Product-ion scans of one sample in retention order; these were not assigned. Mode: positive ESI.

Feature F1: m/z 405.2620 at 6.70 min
(201.169, 33) (219.118, 32) (220.140, 39) (231.137, 40) (248.175, 48) (249.148, 61)
(261.146, 84) (262.155, 42) (263.156, 36) (276.168, 143) (293.170, 50) (305.171, 33)
(317.171, 208) (318.176, 52) (359.219, 162) (387.252, 70) (388.253, 117) (405.262, 999)

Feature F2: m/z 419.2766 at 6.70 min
(137.053, 34) (139.116, 41) (161.056, 34) (165.970, 38) (193.057, 40) (197.116, 43)
(207.132, 37) (238.082, 34) (248.127, 37) (250.159, 38) (262.113, 34) (316.162, 39)
(319.163, 35) (323.212, 35) (335.135, 52) (359.255, 35) (417.263, 35) (419.276, 999)

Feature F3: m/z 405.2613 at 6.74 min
(67.958, 89) (177.139, 76) (178.067, 77) (208.138, 73) (233.159, 75) (245.151, 102)
(260.055, 73) (261.140, 77) (276.170, 213) (293.189, 129) (295.138, 70) (317.167, 231)
(318.167, 80) (318.220, 98) (359.217, 209) (387.246, 188) (403.252, 91) (405.259, 999)

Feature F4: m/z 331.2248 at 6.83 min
(175.152, 13) (219.184, 12) (243.040, 12) (243.210, 14) (255.145, 15) (255.171, 14)
(261.146, 18) (269.191, 10) (292.150, 11) (294.282, 13) (295.247, 10) (306.927, 16)
(311.234, 11) (311.687, 11) (312.290, 18) (313.260, 11) (317.285, 12) (331.225, 999)

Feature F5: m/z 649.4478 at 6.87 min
(91.054, 116) (124.989, 102) (151.079, 99) (253.126, 104) (319.225, 183) (327.182, 104)
(331.223, 721) (332.225, 132) (333.237, 111) (343.220, 999) (344.227, 587) (349.172, 116)
(355.215, 148) (391.268, 102) (573.349, 97) (584.396, 102) (647.357, 109) (649.449, 537)

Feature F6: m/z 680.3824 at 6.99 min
(223.144, 100) (235.137, 98) (251.105, 96) (267.138, 116) (270.119, 94) (338.176, 108)
(343.224, 999) (344.227, 241) (347.215, 92) (353.171, 131) (359.220, 868) (360.225, 233)
(389.239, 104) (477.257, 170) (515.288, 98) (529.292, 141) (553.277, 96) (643.361, 98)

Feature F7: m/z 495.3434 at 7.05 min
(94.070, 88) (123.085, 83) (161.094, 73) (177.121, 84) (184.061, 88) (226.949, 75)
(328.685, 79) (419.219, 99) (420.202, 84) (431.295, 94) (448.179, 83) (460.290, 88)
(463.321, 147) (465.355, 77) (477.317, 145) (493.296, 123) (493.330, 114) (495.345, 999)

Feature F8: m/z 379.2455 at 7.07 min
(110.035, 29) (140.146, 32) (161.134, 38) (207.138, 44) (235.130, 45) (237.157, 33)
(249.145, 110) (261.147, 88) (262.149, 80) (279.157, 999) (280.159, 123) (281.162, 44)
(283.011, 30) (291.153, 40) (363.209, 37) (377.166, 36) (377.233, 33) (379.247, 335)

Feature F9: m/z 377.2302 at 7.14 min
(157.114, 52) (179.075, 53) (213.063, 66) (219.178, 57) (223.133, 89) (224.132, 52)
(226.112, 55) (237.150, 60) (249.149, 90) (270.005, 55) (279.157, 472) (280.159, 82)
(306.164, 66) (313.284, 58) (314.258, 54) (345.958, 58) (361.226, 60) (377.230, 999)

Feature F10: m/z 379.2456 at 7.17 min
(107.012, 46) (130.998, 31) (149.097, 33) (159.117, 41) (194.127, 31) (223.130, 84)
(235.132, 44) (249.150, 58) (261.146, 188) (262.150, 60) (265.143, 34) (277.140, 40)
(279.157, 999) (280.160, 136) (281.167, 40) (295.225, 44) (377.230, 865) (379.245, 784)

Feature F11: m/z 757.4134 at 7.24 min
(158.963, 90) (208.069, 85) (236.130, 92) (290.146, 135) (293.151, 106) (305.168, 160)
(329.186, 85) (343.156, 142) (356.915, 94) (359.219, 483) (361.229, 296) (381.807, 89)
(403.256, 98) (515.265, 160) (555.300, 96) (579.293, 87) (755.399, 250) (757.409, 999)

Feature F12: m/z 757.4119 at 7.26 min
(170.080, 41) (289.142, 82) (305.139, 51) (359.217, 246) (360.221, 118) (361.235, 102)
(362.233, 41) (379.234, 49) (443.202, 57) (459.235, 47) (537.286, 42) (555.294, 49)
(625.334, 68) (626.333, 43) (711.367, 56) (712.381, 61) (755.392, 65) (757.414, 999)

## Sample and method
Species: Cyanobacteria
MS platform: maXis
Study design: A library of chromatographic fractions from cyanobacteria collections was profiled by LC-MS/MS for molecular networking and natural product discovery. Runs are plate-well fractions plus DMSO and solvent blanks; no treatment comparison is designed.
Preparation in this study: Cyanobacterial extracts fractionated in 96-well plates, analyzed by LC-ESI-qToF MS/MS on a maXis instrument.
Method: LC-ESI-qToF MS/MS, maXis
Project: Cyanobacteria
